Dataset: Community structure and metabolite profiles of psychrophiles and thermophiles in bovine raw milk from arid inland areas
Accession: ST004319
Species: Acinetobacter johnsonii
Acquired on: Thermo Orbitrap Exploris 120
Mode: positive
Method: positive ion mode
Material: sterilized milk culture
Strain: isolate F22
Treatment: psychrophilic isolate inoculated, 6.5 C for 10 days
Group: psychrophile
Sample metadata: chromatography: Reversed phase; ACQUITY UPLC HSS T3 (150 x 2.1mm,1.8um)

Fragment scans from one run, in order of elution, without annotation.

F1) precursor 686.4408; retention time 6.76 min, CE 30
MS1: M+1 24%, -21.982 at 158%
73.0470|0.02,
91.0576|0.01,
225.0428|0.01,
239.0953|0.01,
264.2693|0.01,
265.2771|0.01,
282.2798|0.03,
283.2835|0.02,
300.2914|0.01,
301.2943|0.01,
359.0297|0.02,
360.0303|0.01,
361.0278|0.02,
686.4402|1.00

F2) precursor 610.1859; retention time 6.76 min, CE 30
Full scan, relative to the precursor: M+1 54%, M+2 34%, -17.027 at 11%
73.0470|0.46,
91.0576|0.30,
114.0736|0.19,
149.0453|0.20,
167.0559|0.18,
221.0851|0.25,
239.0956|0.44,
285.0107|0.75,
299.0627|0.47,
355.0711|1.00,
356.0720|0.22,
400.9854|0.15,
418.9968|0.18,
497.2733|0.17

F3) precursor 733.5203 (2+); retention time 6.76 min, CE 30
177.1127|0.36,
184.0741|1.00,
185.0782|0.06,
190.0555|0.05,
221.1367|0.06,
292.5164|0.06,
319.3005|0.06,
585.1930|0.05,
628.6266|0.06,
678.7721|0.05,
715.6030|0.54,
716.6138|0.12,
989.6131|0.06,
1375.4943|0.05

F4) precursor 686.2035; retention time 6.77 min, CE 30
73.0471|0.83,
91.0576|0.34,
225.0443|0.38,
239.0959|0.30,
264.2695|0.49,
265.2780|0.32,
282.2799|1.00,
283.2832|0.82,
285.0116|0.31,
300.2914|0.46,
301.2952|0.31,
359.0295|0.82,
360.0301|0.69,
361.0266|0.75

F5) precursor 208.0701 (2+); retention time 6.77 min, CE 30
57.0701|1.00,
113.9640|0.21,
131.4939|0.14,
140.4992|0.22,
143.0020|0.14,
148.0874|0.23,
151.0289|0.14,
152.0083|0.23,
165.1140|0.74,
166.0983|0.32,
194.9743|0.26,
217.9906|0.28,
251.0373|0.83,
274.0531|0.78

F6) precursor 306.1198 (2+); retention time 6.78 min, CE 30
105.0338|0.35,
149.0237|0.46,
193.9941|0.34,
205.5026|0.19,
220.9544|0.25,
238.9651|0.21,
251.0374|1.00,
274.0530|0.28,
324.9787|0.41,
335.0958|0.41,
351.0894|0.26,
381.0449|0.41,
411.1257|0.27,
511.1771|0.26

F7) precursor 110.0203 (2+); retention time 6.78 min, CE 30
77.9989|0.61,
86.5058|0.04,
87.0042|1.00,
87.5057|0.06,
88.0044|0.05,
89.5070|0.56,
90.0084|0.05,
98.5123|0.58,
99.0137|0.04,
99.5124|0.05,
110.0204|0.37,
113.9640|0.33,
131.9746|0.13,
154.9906|0.06

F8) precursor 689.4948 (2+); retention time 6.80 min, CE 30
155.0114|0.10,
155.1003|0.07,
164.0937|0.24,
177.1127|0.34,
221.1402|0.07,
239.2383|0.10,
263.2390|0.08,
313.2766|0.11,
549.4921|0.32,
573.4909|0.05,
574.4934|0.57,
575.5036|1.00,
576.5062|0.08,
691.1608|0.12

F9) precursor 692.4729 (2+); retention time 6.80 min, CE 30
177.1128|0.33,
551.5051|0.48,
573.4896|0.97,
577.5189|0.49,
595.4706|1.00,
833.4758|0.25,
877.5037|0.30,
921.5274|0.24,
965.5538|0.33,
1009.5682|0.27,
1057.7106|0.22,
1101.7719|0.21,
1145.7782|0.28,
1189.8116|0.25

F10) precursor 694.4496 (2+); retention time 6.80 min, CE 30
239.2377|0.02,
495.2674|0.03,
551.3271|0.03,
552.5099|0.02,
573.4884|0.15,
574.4934|0.13,
575.5042|0.10,
578.5239|0.02,
595.4712|0.14,
596.4749|0.12,
597.4855|0.10,
694.4493|1.00,
695.9530|0.02,
1365.9099|0.02

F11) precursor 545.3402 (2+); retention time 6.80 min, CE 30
119.0862|0.03,
121.1013|0.08,
131.0862|0.03,
133.1019|0.04,
135.1175|0.05,
149.1335|0.03,
329.1195|0.03,
331.1352|0.09,
332.1551|0.08,
333.1524|1.00,
334.1555|0.17,
335.2603|0.04,
374.1791|0.03,
375.1648|0.05

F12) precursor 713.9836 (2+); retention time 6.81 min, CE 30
177.1131|0.08,
263.2380|0.13,
337.2760|0.08,
599.5056|1.00,
600.4204|0.14,
877.5051|0.09,
921.5249|0.10,
965.5519|0.09,
1009.5818|0.09,
1053.5947|0.09,
1057.7362|0.07,
1141.6508|0.08,
1145.7708|0.12,
1189.8252|0.10

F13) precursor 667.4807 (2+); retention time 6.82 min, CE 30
177.1124|0.51,
264.2712|0.30,
282.2808|0.54,
300.2906|0.24,
359.0289|0.27,
440.2076|0.19,
441.2138|0.24,
442.2166|0.24,
496.2719|0.31,
497.2750|0.87,
498.2762|1.00,
553.3380|0.28,
554.3394|0.46,
648.6356|0.19

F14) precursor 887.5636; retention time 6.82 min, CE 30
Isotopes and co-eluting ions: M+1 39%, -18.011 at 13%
531.2405|0.26,
532.2447|0.20,
547.2348|0.23,
548.2391|0.79,
549.2442|1.00,
550.2497|0.33,
559.2350|0.17,
581.2676|0.15,
591.2615|0.45,
592.2651|0.31,
607.2537|0.27,
608.2598|0.78,
609.2662|0.97,
610.2715|0.43

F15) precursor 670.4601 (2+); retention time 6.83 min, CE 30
177.1121|0.37,
261.2217|0.80,
282.2793|0.37,
313.2747|0.36,
573.4889|1.00,
833.4758|0.44,
877.5015|0.61,
921.5282|0.54,
965.5560|0.37,
1009.5839|0.36,
1013.6926|0.37,
1057.7405|0.42,
1101.7545|0.46,
1145.7689|0.42

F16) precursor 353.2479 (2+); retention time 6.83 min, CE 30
81.0701|0.13,
83.0858|0.12,
85.1014|0.22,
95.0858|0.31,
103.0760|0.13,
109.1018|0.12,
146.9752|0.10,
311.1680|0.40,
329.1782|1.00,
330.1805|0.16,
347.1886|0.16,
385.2047|0.38,
386.2102|0.09,
426.2295|0.11

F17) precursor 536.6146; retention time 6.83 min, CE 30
73.0470|0.04,
91.0576|0.03,
149.0454|0.07,
167.0560|0.07,
223.0643|0.02,
239.0966|0.02,
281.0518|0.05,
282.2803|0.09,
299.0627|0.24,
300.0628|0.06,
344.9776|0.06,
359.0298|0.03,
415.0371|0.04,
536.6141|1.00

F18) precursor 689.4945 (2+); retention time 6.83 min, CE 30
150.0787|0.07,
155.0106|0.06,
164.0937|0.26,
177.1134|0.19,
199.1810|0.07,
313.2765|0.08,
419.3641|0.10,
549.4922|0.26,
550.4960|0.07,
574.4911|0.21,
575.5058|1.00,
576.5103|0.22,
691.1567|0.33,
877.5108|0.06

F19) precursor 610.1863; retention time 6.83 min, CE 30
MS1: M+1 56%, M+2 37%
73.0471|0.49,
91.0576|0.30,
114.0736|0.18,
149.0454|0.19,
167.0559|0.16,
221.0850|0.28,
239.0958|0.40,
285.0106|0.77,
299.0628|0.49,
355.0712|1.00,
356.0713|0.19,
400.9860|0.15,
418.9982|0.19,
497.2748|0.19

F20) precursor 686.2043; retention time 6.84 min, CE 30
73.0470|1.00,
149.0452|0.41,
187.1128|0.31,
221.0858|0.36,
225.0437|0.43,
239.0957|0.35,
264.2697|0.36,
265.2720|0.33,
282.2795|0.73,
283.2830|0.55,
285.0110|0.32,
359.0294|0.86,
360.0313|0.72,
361.0276|0.74

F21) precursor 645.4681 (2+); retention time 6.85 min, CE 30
155.0994|0.22,
175.0626|0.19,
175.0991|0.18,
177.1134|1.00,
208.7065|0.19,
221.1399|0.25,
262.2542|0.33,
407.0861|0.23,
418.6599|0.19,
645.4669|0.37,
779.1283|0.23,
893.8095|0.19

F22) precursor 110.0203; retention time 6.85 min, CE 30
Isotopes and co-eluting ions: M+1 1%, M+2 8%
42.0340|0.28,
68.9935|0.03,
77.0013|0.02,
77.9990|0.59,
78.9990|0.01,
86.0066|0.03,
87.0042|1.00,
88.0044|0.04,
89.0085|0.02,
90.0083|0.03,
96.0096|0.03,
98.0141|0.02,
99.0137|0.04,
110.0203|0.27

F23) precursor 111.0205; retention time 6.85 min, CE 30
42.0340|0.32,
43.0373|0.01,
68.9935|0.04,
77.9990|0.56,
78.9989|0.02,
87.0042|1.00,
88.0044|0.12,
89.0022|0.03,
90.0084|0.06,
96.0096|0.03,
97.0097|0.02,
99.0136|0.08,
100.0129|0.01,
111.0205|0.07

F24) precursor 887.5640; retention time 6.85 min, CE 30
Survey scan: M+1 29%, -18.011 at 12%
531.2406|0.26,
532.2442|0.17,
547.2347|0.24,
548.2392|0.74,
549.2439|0.94,
550.2494|0.32,
559.2343|0.18,
581.2681|0.13,
591.2612|0.46,
592.2658|0.30,
607.2540|0.26,
608.2595|0.73,
609.2661|1.00,
610.2720|0.42

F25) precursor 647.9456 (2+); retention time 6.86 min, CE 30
177.1130|0.73,
745.4241|0.68,
789.4502|0.91,
833.4721|0.94,
877.4981|0.96,
921.5318|1.00,
925.6435|0.59,
965.5590|0.85,
969.6766|0.67,
1009.5863|0.54,
1013.7064|0.83,
1057.7202|0.99,
1101.7413|0.77,
1145.7694|0.67

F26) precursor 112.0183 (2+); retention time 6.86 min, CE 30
78.9990|0.13,
88.0044|0.87,
88.5036|0.14,
89.0021|0.51,
90.5071|0.21,
91.5048|0.16,
97.0098|0.21,
98.0076|0.12,
99.5125|1.00,
100.0118|0.12,
100.5102|0.57,
112.0182|0.35,
115.9643|0.13,
133.9749|0.11

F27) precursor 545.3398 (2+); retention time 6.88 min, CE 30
119.0860|0.04,
121.1014|0.10,
133.1023|0.03,
135.1177|0.05,
149.1332|0.04,
161.1330|0.03,
261.2227|0.03,
329.1213|0.04,
331.1336|0.09,
332.1568|0.07,
333.1524|1.00,
334.1557|0.21,
335.2581|0.05,
375.1627|0.06

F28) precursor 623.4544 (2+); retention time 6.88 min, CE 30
133.0863|0.50,
177.1128|0.18,
499.2169|0.10,
517.2244|0.11,
529.2192|0.15,
545.2200|1.00,
546.2240|0.26,
555.2067|0.08,
564.2388|0.08,
573.2165|0.39,
574.2209|0.11,
577.2473|0.06,
605.2431|0.67,
606.2433|0.19

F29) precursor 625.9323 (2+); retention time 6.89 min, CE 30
133.0863|1.00,
177.1125|0.46,
701.3953|0.35,
745.4220|0.53,
789.4512|0.64,
833.4741|0.67,
877.5021|0.66,
921.5244|0.51,
925.6432|0.41,
965.5501|0.35,
969.6732|0.59,
1013.6992|0.64,
1057.7260|0.60,
1101.7534|0.35

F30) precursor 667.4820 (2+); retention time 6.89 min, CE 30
177.1130|0.21,
264.2698|0.21,
282.2790|0.36,
300.2914|0.22,
359.0297|0.22,
441.2132|0.22,
442.2145|0.21,
496.2695|0.21,
497.2742|0.83,
498.2774|1.00,
499.2794|0.19,
553.3340|0.27,
554.3387|0.47,
648.6306|0.20
